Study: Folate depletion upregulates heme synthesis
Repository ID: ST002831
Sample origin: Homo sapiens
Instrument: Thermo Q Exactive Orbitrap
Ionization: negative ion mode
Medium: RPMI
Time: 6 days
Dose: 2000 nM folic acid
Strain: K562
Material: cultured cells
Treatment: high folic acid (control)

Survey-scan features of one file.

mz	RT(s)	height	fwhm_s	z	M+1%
247.046	596	1.9e5	20	-	-
358.018	596	1.7e5	10	-	-
354.073	596	1.7e5	10	1	29
246.062	596	1.7e5	19	-	-
232.046	596	1.6e5	9	-	-
132.037	596	1.5e5	11	-	-
204.051	596	1.5e5	11	-	-
326.026	596	1.5e5	7	-	-
478.090	596	1.4e5	10	1	27
170.009	596	1.4e5	15	-	-
385.042	596	1.3e5	10	-	-
392.083	596	1.3e5	22	1	24
284.041	596	1.2e5	12	-	-
334.126	596	1.1e5	10	-	-
240.015	596	1.1e5	12	-	-
321.046	596	1.1e5	13	-	-
272.053	596	1.0e5	10	-	-
263.041	596	9.6e4	18	-	-
169.014	596	9.2e4	19	-	-
411.068	596	8.5e4	13	-	-
234.062	597	7.9e5	13	1	10
229.035	597	2.6e5	30	-	-
328.031	597	1.0e5	23	-	-
308.079	598	7.5e5	10	1	14
261.025	598	3.6e5	14	1	9
229.012	598	2.7e5	12	-	-
290.052	598	2.5e5	24	-	-
283.021	598	2.1e5	11	-	-
362.073	598	1.8e5	15	-	-
462.082	598	1.7e5	12	1	23
343.020	598	1.5e5	8	-	-
267.025	598	1.2e5	10	-	-
332.039	598	1.1e5	6	-	-
211.001	598	1.0e5	17	-	-
125.024	598	8.8e4	15	-	-
308.062	599	3.2e5	11	-	-
248.077	599	9.3e4	11	-	-
337.106	600	7.9e5	7	1	13
346.056	600	3.4e5	15	1	18
187.025	600	3.0e5	15	-	-
336.110	600	2.3e5	7	-	-
319.076	600	2.0e5	9	-	-
336.070	600	1.5e5	6	-	-
269.030	600	1.2e5	28	-	-
176.056	600	1.0e5	15	-	-
134.047	600	8.6e4	11	-	-
400.052	602	9.5e4	13	-	-
460.073	602	9.3e4	15	-	-
274.057	603	6.6e5	20	1	11
116.035	603	4.3e5	13	-	-
243.014	603	3.9e5	18	1	11
286.057	603	1.5e5	23	1	15
347.122	603	1.3e5	12	-	-
363.073	603	1.3e5	8	-	-
447.991	603	1.2e5	12	1	20
282.083	603	1.1e5	12	-	-
363.033	603	1.0e5	10	-	-
351.102	603	9.6e4	12	-	-
364.069	605	4.3e5	10	1	19
234.025	605	4.0e5	17	-	-
166.998	605	3.0e5	15	-	-
428.027	605	2.0e5	15	1	15
487.100	605	1.4e5	12	1	29
72.993	607	2.9e5	15	-	-
186.038	607	2.5e5	26	-	-
259.022	607	2.3e5	11	1	17
210.028	607	1.9e5	13	-	-
606.126	607	1.8e5	13	1	16
335.043	607	1.7e5	11	1	15
789.144	607	1.6e5	15	-	-
101.061	607	1.4e5	188	-	-
425.003	607	1.1e5	10	-	-
274.104	607	8.9e4	14	-	-
313.044	608	8.3e5	12	-	-
323.029	608	3.8e5	12	1	11
377.034	608	1.2e5	14	2	27
271.057	608	9.3e4	25	-	-
628.058	609	6.4e5	16	1	18
755.079	609	2.8e5	15	1	19
136.040	609	1.7e5	19	-	-
709.177	609	1.6e5	13	-	-
228.015	609	1.5e5	21	-	-
494.046	609	1.5e5	13	1	15
111.020	609	1.4e5	13	-	-
73.029	609	1.4e5	58	-	-
563.069	609	1.3e5	12	1	17
415.052	609	1.1e5	12	1	27
164.049	609	8.5e4	17	-	-
310.020	610	1.6e5	18	1	18
322.044	610	1.5e5	14	-	-
294.993	611	1.2e5	19	-	-
161.009	611	1.1e5	22	-	-
98.025	611	9.7e4	41	-	-
404.024	612	1.9e5	10	1	8
331.007	612	1.1e5	8	-	-
273.038	613	8.3e5	14	1	9
389.013	613	1.6e5	11	1	16
239.020	613	1.5e5	25	-	-
398.956	613	1.4e5	6	-	-
476.075	613	9.8e4	12	-	-
233.030	613	8.9e4	26	-	-
374.037	615	3.5e5	22	-	-
356.002	615	1.9e5	10	-	-
142.014	616	9.0e5	13	1	6
202.036	616	8.2e5	15	1	7
72.009	616	7.2e5	13	-	-
176.020	616	5.9e5	13	-	-
183.030	616	5.7e5	17	-	-
359.026	616	5.4e5	8	1	16
143.022	616	4.0e5	13	-	-
214.036	616	3.9e5	17	-	-
285.025	616	3.0e5	8	1	15
258.038	616	2.3e5	10	-	-
195.030	616	1.9e5	37	-	-
329.015	616	1.8e5	7	-	-
246.968	616	1.7e5	10	-	-
219.051	616	1.4e5	15	-	-
292.031	616	9.0e4	12	-	-
315.036	617	2.7e5	8	1	16
219.014	618	5.6e5	20	1	8
158.046	618	3.8e5	15	-	-
248.041	618	3.6e5	11	1	12
382.550	618	3.3e5	12	2	23
142.998	618	3.2e5	15	-	-
141.019	618	1.7e5	13	-	-
372.057	618	1.4e5	14	-	-
342.047	618	1.3e5	14	-	-
866.129	618	1.3e5	15	1	28
154.998	618	1.1e5	35	-	-
418.099	618	9.7e4	11	-	-
343.042	618	9.3e4	15	-	-
227.020	618	9.2e4	22	-	-
432.078	619	3.7e5	14	1	15
349.089	619	3.7e5	11	1	12
257.030	619	9.9e4	26	-	-
153.030	620	5.1e5	15	-	-
330.047	620	2.6e5	28	-	-
409.052	620	2.0e5	14	1	17
335.062	620	1.7e5	11	-	-
363.098	620	1.6e5	13	-	-
185.009	620	1.1e5	17	-	-
347.040	622	5.1e5	12	-	-
350.073	622	2.6e5	16	1	15
229.083	622	1.2e5	13	-	-
233.078	622	1.1e5	16	-	-
416.083	622	1.0e5	12	-	-
171.041	622	9.5e4	20	-	-
296.041	622	8.9e4	15	-	-
145.014	624	7.9e5	13	-	-
157.014	624	6.5e5	22	1	7
245.030	624	4.7e5	15	1	13
124.988	624	4.6e5	22	-	-
177.040	624	4.6e5	11	-	-
101.024	624	3.8e5	15	-	-
489.993	624	1.7e5	16	-	-
159.030	624	1.1e5	15	-	-
230.030	625	9.8e4	15	-	-
184.007	626	3.0e5	13	-	-
120.012	626	2.3e5	13	-	-
231.027	626	1.8e5	11	-	-
149.027	626	1.4e5	11	-	-
138.020	626	1.3e5	28	-	-
263.041	626	1.1e5	25	-	-
269.041	626	8.8e4	12	-	-
151.984	626	8.6e4	11	-	-
258.025	628	2.7e5	18	1	15
260.998	628	1.7e5	10	-	-
260.041	629	5.0e5	13	1	11
123.009	629	2.8e5	15	-	-
241.035	629	2.2e5	23	-	-
172.958	629	2.2e5	20	-	-
321.066	629	2.1e5	16	-	-
239.004	629	1.2e5	14	-	-
124.004	629	1.2e5	17	-	-
144.030	631	8.0e5	13	-	-
140.012	631	5.3e5	15	-	-
91.022	631	3.4e5	143	-	-
232.046	631	1.7e5	10	-	-
127.004	631	1.5e5	54	-	-
172.025	631	1.2e5	28	-	-
259.045	631	1.1e5	10	-	-
190.036	631	1.1e5	9	-	-
313.031	631	1.0e5	10	-	-
228.051	632	4.6e5	10	1	9
185.020	633	8.8e5	15	1	6
100.040	633	3.4e5	13	-	-
141.030	633	2.8e5	15	-	-
308.062	633	2.4e5	16	1	11
386.073	633	2.2e5	10	1	16
378.068	633	1.5e5	10	-	-
283.057	633	1.3e5	11	-	-
261.072	633	1.0e5	12	-	-
312.036	633	9.8e4	14	-	-
334.078	633	9.6e4	21	-	-
266.088	633	9.6e4	12	-	-
329.062	633	9.6e4	13	-	-
219.062	633	9.5e4	20	-	-
265.056	633	9.0e4	12	-	-
205.035	633	9.0e4	13	-	-
228.028	633	9.0e4	20	-	-
283.009	635	9.1e5	14	1	13
78.959	635	5.2e5	9	-	-
194.997	635	2.3e5	13	-	-
350.054	635	1.6e5	10	1	18
502.951	635	1.6e5	12	-	-
436.050	636	1.0e5	8	-	-
407.023	636	9.4e4	9	1	25
242.030	637	8.2e5	12	1	10
466.060	639	2.0e5	10	-	-
378.981	639	9.2e4	13	-	-
437.034	640	3.2e5	18	-	-
103.051	640	2.9e5	13	-	-
175.036	640	2.2e5	11	-	-
325.989	640	1.7e5	10	-	-
250.972	640	1.0e5	12	-	-
414.049	640	9.8e4	15	1	34
246.073	640	9.4e4	16	-	-
476.958	640	9.2e4	9	-	-
113.035	640	8.7e4	11	-	-
519.053	641	1.3e5	16	1	20
304.007	642	5.3e5	11	-	-
356.999	642	2.8e5	17	-	-
133.008	642	1.8e5	9	-	-
115.076	642	1.8e5	620	-	-
174.947	642	1.7e5	19	-	-
384.042	642	1.7e5	13	-	-
198.986	642	1.5e5	11	-	-
296.963	642	1.1e5	10	-	-
490.064	642	9.9e4	11	-	-
118.951	642	9.7e4	15	-	-
131.046	642	8.8e4	11	-	-
314.905	643	1.4e5	10	-	-
391.031	644	6.7e5	13	-	-
163.025	644	5.1e5	26	-	-
299.052	644	1.9e5	11	-	-
316.937	644	1.8e5	17	-	-
396.972	644	1.6e5	17	1	17
371.017	644	1.3e5	15	1	27
216.928	644	1.3e5	11	-	-
522.054	644	1.3e5	13	-	-
378.048	644	1.0e5	12	1	28
477.033	644	9.2e4	15	1	9
379.032	645	1.5e5	10	-	-
158.009	646	8.0e5	13	-	-
299.041	646	4.0e5	16	1	16
274.025	646	3.7e5	9	-	-
347.042	646	3.3e5	11	-	-
282.967	646	1.8e5	9	-	-
105.023	646	1.4e5	9	-	-
327.028	646	1.3e5	16	-	-
72.993	646	1.2e5	19	-	-
453.011	646	9.7e4	15	1	13
255.986	646	8.8e4	5	-	-
247.026	647	2.9e5	11	-	-
430.043	648	4.6e5	9	1	12
277.037	648	4.5e5	11	-	-
194.946	648	4.5e5	17	-	-
311.052	648	4.4e5	14	1	15
176.936	648	3.9e5	19	-	-
320.030	648	3.4e5	17	-	-
349.041	648	3.1e5	14	-	-
273.025	648	2.9e5	25	-	-
445.019	648	2.9e5	10	1	15
347.002	648	2.7e5	10	-	-
193.035	648	2.6e5	17	-	-
236.041	648	2.4e5	10	-	-
226.035	648	2.2e5	6	-	-
422.038	648	2.1e5	21	1	15
507.042	648	2.0e5	9	1	14
179.047	648	2.0e5	9	-	-
358.042	648	1.8e5	11	1	20
291.016	648	1.7e5	13	-	-
386.054	648	1.7e5	6	1	33
352.982	648	1.4e5	10	-	-
429.047	648	1.4e5	9	-	-
275.040	648	1.4e5	12	-	-
199.170	648	1.3e5	539	-	-
152.927	648	1.2e5	24	-	-
376.029	648	1.2e5	18	1	38
276.041	648	1.2e5	9	-	-
308.992	648	1.2e5	8	-	-
430.959	648	1.0e5	6	-	-
236.988	648	1.0e5	13	-	-
378.961	648	8.7e4	10	-	-
559.025	648	8.7e4	9	-	-
723.915	648	8.7e4	9	-	-
355.015	649	2.1e5	16	-	-
279.036	649	1.8e5	13	-	-
337.082	649	1.2e5	11	-	-
387.010	649	1.1e5	10	-	-
475.030	649	1.1e5	11	-	-
244.046	650	7.8e5	12	1	13
321.063	650	6.6e5	9	1	11
306.046	650	6.4e5	12	-	-
480.982	650	6.3e5	22	-	-
277.032	650	3.9e5	6	-	-
318.047	650	3.7e5	36	-	-
201.037	650	3.6e5	13	-	-
313.020	650	2.9e5	10	-	-
141.019	650	2.8e5	15	-	-
154.014	650	2.8e5	13	-	-
282.026	650	2.7e5	10	1	31
359.120	650	2.7e5	9	-	-
192.051	650	2.6e5	11	-	-
87.009	650	2.6e5	32	-	-
346.042	650	2.4e5	14	-	-
278.051	650	2.0e5	10	-	-
641.913	650	1.9e5	13	-	-
397.062	650	1.9e5	9	-	-
288.036	650	1.8e5	14	-	-
299.015	650	1.7e5	10	-	-
305.052	650	1.5e5	10	-	-
509.095	650	1.5e5	5	-	-
293.068	650	1.4e5	7	-	-
335.063	650	1.3e5	16	-	-
105.023	650	1.3e5	9	-	-
360.057	650	1.3e5	11	-	-
416.024	650	1.2e5	5	-	-
355.031	650	1.1e5	11	-	-
254.913	650	1.1e5	5	-	-
496.056	650	1.1e5	10	-	-
285.018	650	1.0e5	6	-	-
213.052	650	1.0e5	9	-	-
432.095	650	9.7e4	4	-	-
129.092	650	9.4e4	320	-	-
257.041	650	9.3e4	9	-	-
732.050	650	9.0e4	9	-	-
309.046	650	8.7e4	8	-	-
337.501	650	8.7e4	6	-	-
445.053	651	5.2e5	12	-	-
353.507	651	4.1e5	9	1	23
312.463	651	2.3e5	10	2	26
303.035	651	1.0e5	15	-	-
235.013	652	7.3e5	11	-	-
708.024	652	6.9e5	11	1	32
157.014	652	6.0e5	11	-	-
291.036	652	6.0e5	14	1	9
506.018	652	5.3e5	10	-	-
545.968	652	4.3e5	16	1	27
125.024	652	4.2e5	15	-	-
625.934	652	3.9e5	12	1	31
229.035	652	2.2e5	29	-	-
467.045	652	2.0e5	12	-	-
278.952	652	2.0e5	6	-	-
159.030	652	1.9e5	13	-	-
535.947	652	1.9e5	11	2	39
245.030	652	1.6e5	14	-	-
272.041	652	1.5e5	9	-	-
724.002	652	1.4e5	11	-	-
565.958	652	1.3e5	9	-	-
300.036	652	1.3e5	14	-	-
177.040	652	1.2e5	13	-	-
169.014	652	1.1e5	9	-	-
367.105	652	1.1e5	8	-	-
334.041	652	1.1e5	17	-	-
549.938	652	1.1e5	15	-	-
139.015	652	1.1e5	9	-	-
506.048	652	1.1e5	11	-	-
87.045	652	1.0e5	313	-	-
113.024	652	1.0e5	15	-	-
264.976	652	1.0e5	6	-	-
576.950	652	9.9e4	8	1	56
584.938	652	9.8e4	7	-	-
351.075	652	9.6e4	6	-	-
292.067	652	9.4e4	9	-	-
255.051	652	9.1e4	19	-	-
603.965	652	8.9e4	9	-	-
410.484	652	8.5e4	6	-	-
269.030	654	7.8e5	11	-	-
524.961	654	7.6e5	9	1	9
264.473	654	7.2e5	12	-	-
353.036	654	7.0e5	10	1	12
252.490	654	3.1e5	7	-	-
361.496	654	2.0e5	7	-	-
342.522	654	1.9e5	7	-	-
338.073	654	1.6e5	9	-	-
134.047	655	7.7e5	15	-	-
392.904	655	5.7e5	13	1	17
146.009	655	5.3e5	11	-	-
210.041	655	3.3e5	15	-	-
158.925	655	3.1e5	17	-	-
261.025	655	2.9e5	18	1	11
191.020	655	2.8e5	21	-	-
535.036	655	2.7e5	12	1	22
230.030	655	2.1e5	11	-	-
525.463	655	2.1e5	8	2	33
119.035	655	1.8e5	13	-	-
354.008	655	1.8e5	10	2	51
346.056	655	1.6e5	15	-	-
337.061	655	1.4e5	9	-	-
126.499	655	1.1e5	13	-	-
228.015	655	1.0e5	18	-	-
383.026	655	1.0e5	13	-	-
270.025	655	8.7e4	11	-	-
408.881	655	8.5e4	9	-	-
271.464	656	3.8e5	13	-	-
247.046	656	3.3e5	11	-	-
394.067	656	3.0e5	9	-	-
463.969	656	1.1e5	12	-	-
561.946	657	6.8e5	12	-	-
